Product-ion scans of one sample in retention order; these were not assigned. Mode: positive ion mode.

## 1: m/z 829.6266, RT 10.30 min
137.0582 52
147.0596 100
147.0856 72
179.0758 77
195.0706 63
216.0935 61
229.1845 69
239.0887 67
256.9945 52
279.1293 70
331.2557 61
338.1708 64
351.2151 52
368.9575 95
395.2027 61
427.3238 47
452.3292 73
491.3913 63
549.3524 70
569.4159 57
592.5837 67
681.5021 64
703.2499 54
735.4648 53
742.3468 50
759.3624 50
763.4867 50
763.5364 97
765.5239 63
767.5349 48
767.5632 54
773.5033 57
786.3417 64
826.4292 59
826.5582 50
826.6126 70

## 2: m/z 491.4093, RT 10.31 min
115.9470 70
125.0359 65
157.1387 73
160.0747 84
165.0901 87
190.8731 100
228.0399 60
278.7904 72
326.1107 63
333.1508 77
379.3756 53
379.8082 53
409.9651 62
426.9661 88
489.3657 50
489.3945 55
489.4446 79

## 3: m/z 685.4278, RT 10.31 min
120.9690 67
203.1920 42
205.2052 34
269.0863 50
278.9441 43
297.1647 60
353.0020 58
353.0764 45
355.0393 38
368.2986 61
372.9849 45
375.1666 50
377.1846 56
386.2533 57
386.3239 58
480.2202 56
501.4498 49
511.3267 44
534.4147 65
547.4578 53
564.4172 40
577.2743 68
585.4634 86
625.4652 35
638.2384 53
641.4266 65
641.5483 37
652.4688 41
682.3610 100
682.6766 36
683.3296 45
683.4309 69
683.4969 54
683.5975 54
683.6463 44
683.8276 60

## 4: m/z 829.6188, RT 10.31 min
147.0725 20
173.0821 12
190.0431 23
207.1027 14
280.2560 10
281.1164 16
295.0480 14
298.1450 9
307.2736 12
322.9996 18
362.1965 20
371.1022 11
387.2198 15
452.3556 11
477.3254 14
477.3514 13
491.3860 9
491.4185 8
492.4147 15
493.3452 10
537.5355 10
544.3536 7
554.3410 18
559.3251 6
579.3544 5
604.2405 7
631.4059 9
685.3336 6
695.4653 5
705.4031 7
763.5325 10
765.5528 12
827.4958 11
827.5880 23
829.6213 100

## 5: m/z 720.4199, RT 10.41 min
115.0908 17
124.9392 15
142.9450 12
164.1477 13
167.9799 31
279.2796 12
311.8630 13
367.1902 15
409.3211 12
413.1985 20
415.2180 15
423.1736 11
437.2183 13
478.2377 16
478.4409 18
495.2662 73
496.2681 31
504.8844 12
510.3007 17
547.5095 20
551.3159 63
551.3514 50
552.3379 22
552.5143 13
591.5214 11
604.5392 13
606.4300 23
607.3904 82
608.3891 20
626.4906 15
663.4625 49
677.4017 19
691.4020 17
717.1215 16
717.4353 16
720.4127 100

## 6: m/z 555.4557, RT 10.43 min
149.1267 16
210.1005 6
210.8096 8
216.7504 10
225.8340 11
261.1201 15
262.1306 14
277.1411 17
298.3437 14
301.0329 14
350.9995 13
371.1623 18
388.2125 16
390.1330 9
401.2657 44
401.3257 15
414.7154 12
415.2772 12
415.3020 17
416.2806 15
416.3617 12
482.4230 6
540.3625 12
552.4669 12
553.2703 19
555.4579 100

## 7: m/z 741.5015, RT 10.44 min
161.1265 34
163.9980 41
164.9940 31
165.0237 30
192.9109 29
193.0551 44
195.0031 100
195.0649 29
196.0697 51
197.0742 45
198.9776 37
207.0191 29
220.0483 48
245.0883 32
257.0028 41
259.1599 39
303.1534 74
324.1484 37
460.2951 31
467.2170 31
488.3539 37
509.4343 31
590.4578 44
615.4062 33
615.4636 32
619.3862 40
626.5315 45
665.1385 36
667.5937 48
697.4313 50
699.0287 39
727.6375 29
737.4986 37
737.5688 30
739.3815 56
739.4896 45

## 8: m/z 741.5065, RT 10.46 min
97.1035 8
113.0747 8
124.9176 10
149.1280 5
155.0156 8
170.0989 12
171.0157 7
171.0744 8
177.1602 7
194.9991 9
195.1845 6
196.0805 7
201.1578 5
203.0921 5
211.0655 7
247.0998 6
280.2065 5
315.0181 6
379.3452 5
449.2332 5
475.1802 6
489.1772 6
560.7656 5
597.4958 6
598.4973 6
615.4127 6
697.4216 6
697.5032 5
698.4041 6
708.4231 7
729.8794 7
738.5422 6
739.1309 6
739.1841 7
739.8322 8
741.5012 100

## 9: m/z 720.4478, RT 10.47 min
95.0844 13
133.1066 10
164.0148 19
167.9862 16
177.1732 10
195.0011 9
233.1378 11
257.0881 9
299.1885 13
400.1765 9
401.2128 10
478.2207 19
480.2582 9
495.2520 9
496.2863 9
551.3049 13
551.3424 10
566.4836 10
584.5290 9
588.4824 10
603.5020 21
604.5005 26
607.3328 9
607.3766 31
608.3627 10
608.4115 14
655.6242 9
663.4568 30
677.2830 9
677.4224 13
717.4338 9
717.4968 10
717.5582 14
718.5537 14
718.7214 10
720.4494 100

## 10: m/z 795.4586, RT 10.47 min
194.9767 9
195.0074 12
198.9633 13
272.9552 6
278.1889 7
344.9673 7
351.9115 7
433.4353 6
522.2371 6
537.2772 6
612.3756 6
626.5106 6
631.4818 6
631.5591 6
654.5633 6
655.4005 8
677.5126 7
706.3813 9
709.0071 6
709.4914 8
725.2187 7
727.5505 14
733.4624 6
736.5852 6
737.5377 6
739.4468 7
755.3740 6
773.8037 10
791.8551 8
792.8411 6
793.2119 7
793.4230 6
793.4691 16
793.5350 12
793.5764 12
795.4498 100

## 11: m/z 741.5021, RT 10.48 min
157.9599 4
172.9775 3
177.0884 3
178.0940 4
195.0308 3
197.0547 4
208.0961 4
211.9318 3
212.0717 4
216.9857 3
218.0468 3
239.1474 3
255.9010 3
282.9723 4
337.1941 4
349.0154 4
391.2799 6
419.0139 4
448.3691 4
522.3289 4
549.4728 3
551.5847 3
593.3623 4
597.5246 3
599.5184 3
619.3951 4
685.4020 4
698.4516 8
724.4521 6
724.5818 3
738.1902 3
738.8148 14
739.1525 3
739.1954 5
739.5394 4
741.4957 100

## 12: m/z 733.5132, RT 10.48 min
195.0006 8
195.0258 8
227.1297 10
241.0592 15
257.0739 28
258.0912 11
276.1130 12
282.2747 16
307.2625 8
324.1163 13
347.1788 9
377.2166 10
390.2816 8
405.2843 13
421.1276 15
435.1402 10
442.2476 9
483.4308 9
492.1624 9
517.0945 9
528.3046 9
558.9683 8
563.5023 9
592.5321 10
607.3006 9
645.9925 8
664.4901 8
687.4201 8
689.4470 10
705.5255 8
706.5179 14
717.7463 14
730.4678 8
731.5887 12
731.6347 16
733.5127 100

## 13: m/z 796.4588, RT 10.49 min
147.0758 18
162.1005 36
183.0529 17
194.9981 51
197.1064 23
210.9600 22
215.1717 16
226.1784 31
229.0002 22
251.0816 29
253.0734 24
257.1189 21
270.1413 27
305.0972 29
448.1255 17
496.0873 19
551.3397 22
555.5363 21
559.5068 21
578.5417 23
594.3258 17
603.6085 16
612.3789 23
641.4196 20
647.2856 24
654.5070 17
663.4626 20
705.2258 24
739.3176 17
741.5353 21
749.2972 23
754.8898 20
762.3963 16
772.4480 17
794.4105 33
796.4569 100

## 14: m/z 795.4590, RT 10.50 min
164.0004 13
171.0726 10
194.9979 12
200.0251 12
242.8551 8
247.0577 9
261.1064 9
264.1304 8
287.0005 11
295.0900 9
390.2063 9
443.2336 11
483.0338 9
551.3149 8
563.4298 8
574.1949 7
607.4250 17
625.5237 13
627.5217 8
695.4083 9
721.3080 11
726.6589 10
733.5142 16
750.3002 10
751.4937 9
755.5065 8
755.5464 9
756.5159 10
756.5803 8
767.3421 9
791.6663 9
792.2720 8
792.5516 8
793.4186 19
793.5134 11
795.4644 100

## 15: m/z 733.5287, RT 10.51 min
111.0056 6
134.0107 10
192.0395 7
195.0110 8
205.0460 8
225.0315 5
237.1587 8
242.0589 13
256.0702 11
257.0886 5
270.0507 7
281.9425 6
309.1109 7
312.0881 5
325.1386 7
340.1412 5
378.1645 8
405.1144 5
418.2368 5
429.2877 7
448.9549 5
477.2390 5
478.1793 4
537.4539 5
538.1832 5
545.3862 5
547.3457 6
583.2242 7
587.2368 5
595.3217 5
621.4066 5
651.4810 6
677.4404 8
705.5896 5
719.3868 5
733.5186 100

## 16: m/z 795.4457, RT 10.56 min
176.9814 15
195.0053 14
198.9625 14
202.1165 11
232.1774 15
233.0744 10
255.1681 12
300.2046 10
341.2078 10
358.0774 12
369.1778 11
409.2732 14
430.3411 19
455.2403 11
512.1653 10
516.3091 17
537.0514 12
558.2963 11
603.0068 9
603.5390 11
654.5620 8
659.6356 9
686.9827 10
704.9042 11
733.5568 10
737.4745 8
739.5294 11
755.4935 19
756.5332 17
758.0161 14
788.1068 11
791.4688 9
792.5655 13
793.3775 11
793.5268 32
795.4534 100

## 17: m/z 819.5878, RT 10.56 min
115.1104 20
195.9994 17
217.1364 13
220.9725 13
223.0664 13
259.0321 11
312.6978 11
335.2067 11
362.2528 13
371.1231 17
371.3375 12
378.2471 16
431.1542 22
495.2974 12
549.9877 13
583.2715 12
591.3599 12
595.3314 16
595.3670 12
655.5085 17
694.4780 13
698.9250 13
705.4199 12
707.4869 15
708.4829 17
709.4999 13
732.5161 13
747.6229 15
753.2731 14
804.5443 12
815.5209 11
815.6301 21
817.5650 13
817.6187 28
817.9424 19
819.5938 100

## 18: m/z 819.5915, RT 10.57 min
123.1251 45
177.0018 35
183.1427 47
193.0638 35
198.9870 52
211.9784 48
255.0603 33
267.0992 38
279.1096 40
310.1226 41
322.2319 47
336.1974 46
367.2092 34
424.3141 50
455.2478 35
489.3326 40
557.3099 40
579.2083 31
584.2839 43
595.3654 37
616.4728 42
665.9316 38
670.4308 38
681.7042 37
686.9332 44
707.3848 50
707.4406 44
707.4861 100
708.4639 56
733.4910 43
759.7565 41
777.3322 32
789.1380 40
815.5410 33
816.8528 43
817.4321 33

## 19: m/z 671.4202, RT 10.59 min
95.0790 14
120.9672 24
164.0055 19
197.1910 12
198.9982 10
226.2247 12
237.2293 10
238.2576 10
266.2589 11
323.2344 11
373.1702 10
382.2190 13
392.2788 10
395.1743 12
397.3420 8
414.2893 10
460.3651 36
465.2115 9
479.2346 9
509.4499 18
523.0862 9
531.3957 9
531.4208 8
549.5054 10
569.2835 9
604.0639 9
604.4086 8
604.4730 9
629.4172 12
668.0942 12
668.6163 12
669.3439 12
669.4233 29
669.5801 13
669.9177 11
671.4142 100

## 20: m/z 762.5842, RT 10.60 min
162.0404 11
170.9485 12
171.0640 15
189.1729 9
195.0098 23
259.0990 12
266.9675 14
288.1203 9
288.1948 10
316.2016 14
381.2240 9
448.3253 13
492.3412 26
494.3414 26
495.3844 10
497.0532 11
502.3961 11
520.0183 13
538.3860 9
590.3737 10
594.9070 10
604.3793 9
604.4440 9
606.3821 19
606.4651 24
606.4988 18
607.5048 9
650.4858 9
651.4797 12
661.5325 9
681.0359 16
703.5777 9
734.4453 11
759.4899 11
759.5996 11
762.5911 100

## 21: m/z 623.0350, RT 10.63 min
115.0747 12
123.1217 9
125.9960 12
127.9924 10
187.9587 9
190.9688 9
191.9565 10
269.9388 11
287.9272 10
289.9884 10
310.9355 8
325.1448 11
331.9517 12
333.9605 9
334.9573 9
351.9616 11
352.9431 12
374.0333 13
393.9709 34
394.9757 19
415.9901 12
416.9460 12
455.9857 26
456.9678 9
456.9991 8
457.9780 19
476.0026 9
476.2185 10
476.9704 9
477.9988 37
540.0135 86
540.9965 19
557.9753 12
558.0334 29
621.4532 9
623.0315 100

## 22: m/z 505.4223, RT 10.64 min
172.0098 9
183.0384 11
206.0159 11
223.0582 10
223.1609 4
275.1214 11
301.1413 9
311.0383 9
328.8471 7
359.2130 10
371.1673 5
395.2315 8
420.3819 9
457.2937 8
502.3128 8
502.5217 15
505.4231 100

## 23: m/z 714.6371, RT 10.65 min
109.1136 84
152.0513 85
167.9836 51
195.0037 52
201.1783 48
253.1637 52
262.0547 66
263.2833 77
319.1712 59
390.2838 42
403.3130 39
436.9888 45
439.2975 65
475.2158 70
480.9994 38
523.4444 52
548.4718 49
572.4897 42
579.0243 56
589.8835 71
592.5308 49
604.3955 63
615.5231 55
642.9747 61
647.5658 84
647.6447 54
649.2872 57
671.0222 56
671.4184 100
690.5093 45
697.6682 53
711.2695 56
711.3941 39
711.5701 52
712.4005 47
712.6179 70

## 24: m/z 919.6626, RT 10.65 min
167.1686 94
173.0742 67
188.1058 44
194.9879 40
249.1162 35
272.9703 57
293.0967 60
311.1261 33
318.1108 38
348.2070 61
393.2731 35
394.9976 41
403.1942 42
437.1870 45
461.0023 77
505.3000 40
507.3292 57
589.3926 51
625.2736 33
645.4581 43
660.9840 42
705.5625 49
775.5161 70
779.4942 43
781.1493 32
801.1030 40
822.9470 91
849.5469 59
851.5533 37
854.0577 40
857.6228 52
859.6453 100
915.6518 43
916.1372 46
917.6313 39
917.6829 43

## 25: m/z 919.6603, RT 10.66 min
127.1073 4
149.0957 6
259.1373 6
267.0664 6
277.1458 5
294.1781 4
308.2836 3
309.2997 5
310.2837 7
311.1142 7
344.9912 6
391.2831 4
427.1035 4
441.2422 5
484.2877 5
486.2803 4
496.2298 5
518.3188 3
616.2713 3
640.1556 4
718.6699 4
746.5251 4
749.2140 3
750.4558 4
797.4788 3
843.6438 4
855.5164 4
857.6328 6
858.5919 3
859.6841 4
902.9897 3
907.9984 4
915.6182 3
915.9731 4
917.6187 3
919.6733 100

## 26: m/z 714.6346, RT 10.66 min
110.0242 11
117.9577 17
137.0529 17
137.1340 12
142.0543 37
143.0410 10
147.8660 9
194.1392 16
218.1788 13
219.0845 17
225.1103 16
241.1389 13
249.2548 10
257.2146 14
318.9982 13
367.3640 14
373.1404 17
378.2709 11
380.3055 12
432.3419 16
521.3873 10
524.8913 8
568.5317 13
590.4363 12
601.4424 10
602.5204 9
613.4996 17
647.6003 16
671.3271 9
672.2856 11
711.5478 11
711.6349 11
712.3987 10
712.4432 9
712.7501 9
714.6438 100

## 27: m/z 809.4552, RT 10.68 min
139.9696 8
157.1125 4
173.0710 6
177.1583 9
187.1595 9
194.9904 4
198.9651 6
205.0403 6
264.0884 5
357.1408 9
403.0992 5
449.1946 6
478.3522 4
507.0816 5
551.2657 5
589.0068 6
608.3034 8
643.5131 7
653.4852 5
664.9344 5
671.3762 5
676.5723 7
679.5547 6
722.3988 4
723.6506 5
725.4565 3
740.4273 5
742.7900 4
763.4711 5
766.3592 4
767.9861 6
774.4887 4
807.4540 9
807.5751 8
807.8755 3
809.4473 100

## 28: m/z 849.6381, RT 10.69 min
190.1831 88
195.0504 69
241.0477 67
244.0977 59
286.9920 69
301.2182 65
302.1063 68
355.0685 37
369.2559 63
418.9745 50
430.1512 41
464.2118 55
488.3163 30
543.4610 41
557.2528 44
559.5370 37
575.1738 54
643.0157 100
646.9189 35
681.4398 35
686.4768 37
709.5668 85
721.4169 36
722.3715 60
746.9716 46
759.5183 29
778.6235 27
782.4305 38
789.8865 36
808.9482 61
828.4202 31
829.4182 34
832.2930 38
847.5946 45
847.6639 31
848.0006 53

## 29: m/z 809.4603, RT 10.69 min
160.9964 94
169.0032 46
198.9725 64
203.1784 67
233.0873 51
236.0313 79
248.0788 27
250.2196 59
299.0392 74
359.0741 53
435.3117 84
445.1666 36
529.0460 36
536.3984 68
579.5870 27
586.3336 41
609.4175 56
641.5354 45
672.4026 43
685.4313 42
720.3810 29
721.5057 52
739.4623 49
739.5710 38
740.3972 44
750.6627 37
752.5254 79
757.6124 48
758.3478 58
759.5532 40
780.9093 59
806.5898 65
806.6580 80
807.4422 43
807.4937 100
807.5506 32

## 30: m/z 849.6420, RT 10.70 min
106.9671 11
193.0694 7
204.1799 6
225.0527 7
235.0962 9
285.2872 4
307.2710 10
321.2250 7
357.0406 8
357.0819 5
409.0269 5
431.1380 4
463.1145 6
469.2134 4
472.3443 7
483.3534 5
501.4204 5
521.2941 4
558.3017 10
579.3578 5
585.4819 4
683.4177 5
710.4538 4
714.4130 5
744.9688 7
767.3115 8
780.0880 6
781.5360 10
785.5889 9
786.9379 7
802.5461 7
827.6511 5
844.6389 8
846.6166 7
847.6475 5
849.6440 100

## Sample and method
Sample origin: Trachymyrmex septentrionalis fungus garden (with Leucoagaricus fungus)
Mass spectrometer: maXis
Setting: North Carolina (colony collection site)
Method: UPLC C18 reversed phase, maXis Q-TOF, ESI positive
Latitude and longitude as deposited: 35.86 N, 78.76 W
Health: healthy
Extract: dichloromethane-methanol 2:1
Material: fungus garden
Data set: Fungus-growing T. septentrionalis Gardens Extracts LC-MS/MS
